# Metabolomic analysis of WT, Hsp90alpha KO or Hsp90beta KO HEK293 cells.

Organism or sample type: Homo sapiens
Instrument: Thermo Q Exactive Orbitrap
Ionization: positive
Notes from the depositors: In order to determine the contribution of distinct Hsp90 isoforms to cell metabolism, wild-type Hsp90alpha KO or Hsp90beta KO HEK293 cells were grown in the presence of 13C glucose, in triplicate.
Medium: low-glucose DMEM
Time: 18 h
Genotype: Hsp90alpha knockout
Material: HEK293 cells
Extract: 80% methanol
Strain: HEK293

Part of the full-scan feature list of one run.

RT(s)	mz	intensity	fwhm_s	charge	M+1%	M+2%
400	226.105	1.0e5	17	-	-	-
400	132.134	8.9e4	13	-	-	-
400	476.071	4.8e4	26	-	-	-
400	228.111	4.2e4	12	-	-	-
400	123.091	4.1e4	10	-	-	-
400	85.028	3.1e4	14	-	-	-
401	466.222	2.6e5	13	1	25	-
401	215.139	1.5e5	38	-	-	-
401	363.126	1.0e5	16	-	-	-
401	214.091	9.1e4	44	-	-	-
401	398.135	8.5e4	17	-	-	-
401	160.097	7.3e4	16	-	-	-
401	154.083	7.3e4	11	-	-	-
401	138.066	4.8e4	12	-	-	-
401	148.042	4.3e4	15	-	-	-
401	382.158	4.1e4	12	-	-	-
402	335.127	2.7e5	17	-	-	-
402	450.244	1.9e5	14	1	37	-
402	714.274	1.3e5	7	-	-	-
402	107.573	1.2e5	10	-	-	-
402	510.185	1.0e5	13	1	23	-
402	406.677	9.8e4	11	-	-	-
402	395.148	8.1e4	15	-	-	-
402	75.031	6.9e4	11	-	-	-
402	185.165	4.5e4	50	-	-	-
402	261.043	4.4e4	11	-	-	-
403	133.107	3.7e5	13	-	-	-
403	432.237	3.0e5	12	1	26	-
403	416.259	2.8e5	12	1	33	7
403	357.109	1.9e5	16	-	-	-
403	326.192	1.3e5	13	-	-	-
403	406.661	1.2e5	10	-	-	-
403	225.029	9.2e4	21	-	-	-
403	92.424	8.4e4	8	-	-	-
403	131.109	8.0e4	8	-	-	-
403	494.208	5.5e4	13	-	-	-
403	259.190	5.3e4	39	-	-	-
403	234.024	5.2e4	12	-	-	-
403	257.116	4.9e4	13	-	-	-
403	140.082	4.9e4	22	-	-	-
403	149.071	4.7e4	38	-	-	-
403	329.158	4.7e4	6	-	-	-
403	365.155	4.6e4	14	-	-	-
403	205.120	4.4e4	16	-	-	-
405	361.164	2.3e5	13	-	-	-
405	170.096	9.5e4	246	-	-	-
405	227.918	8.5e4	8	-	-	-
405	488.203	8.4e4	11	-	-	-
405	329.141	7.6e4	11	-	-	-
405	217.092	5.5e4	13	-	-	-
406	301.142	1.1e5	12	-	-	-
406	472.226	8.8e4	14	-	-	-
406	454.219	8.1e4	13	-	-	-
406	175.107	7.9e4	15	-	-	-
406	142.948	7.4e4	75	-	-	-
406	476.201	6.3e4	12	-	-	-
406	177.069	6.0e4	11	-	-	-
406	145.097	5.8e4	44	-	-	-
406	153.066	5.7e4	39	-	-	-
406	133.097	3.2e4	15	-	-	-
407	182.048	1.2e5	13	-	-	-
407	293.128	1.2e5	18	-	-	-
407	148.769	1.0e5	7	-	-	-
407	438.241	1.0e5	14	1	20	-
407	132.123	6.1e4	18	-	-	-
407	131.894	4.5e4	12	-	-	-
408	185.058	1.3e5	13	-	-	-
408	192.101	7.1e4	18	-	-	-
408	70.139	6.1e4	7	-	-	-
408	132.127	5.6e4	17	-	-	-
408	202.122	5.1e4	71	-	-	-
408	204.030	5.1e4	7	-	-	-
408	460.223	4.7e4	7	-	-	-
408	135.055	4.4e4	18	-	-	-
408	215.102	3.7e4	4	-	-	-
408	97.192	3.2e4	5	-	-	-
409	118.081	2.1e5	6	-	-	-
409	125.090	6.8e4	15	-	-	-
409	348.174	6.6e4	5	-	-	-
409	136.021	4.1e4	6	-	-	-
411	118.082	2.3e5	10	-	-	-
411	293.077	2.2e5	37	-	-	-
411	139.018	8.3e4	50	-	-	-
411	168.801	5.0e4	6	-	-	-
411	70.140	4.7e4	13	-	-	-
412	134.027	1.5e5	12	-	-	-
412	192.065	5.7e4	8	-	-	-
412	251.068	3.1e4	10	-	-	-
412	255.145	3.1e4	18	-	-	-
412	324.037	3.0e4	10	-	-	-
413	257.147	3.9e5	8	1	10	-
413	156.042	2.0e5	11	-	-	-
413	119.083	1.5e5	12	-	-	-
413	423.143	9.5e4	12	-	-	-
413	445.125	7.6e4	11	-	-	-
413	303.191	6.3e4	8	-	-	-
413	128.954	4.6e4	5	-	-	-
413	407.165	4.5e4	7	-	-	-
413	200.996	4.3e4	21	-	-	-
413	142.086	4.1e4	23	-	-	-
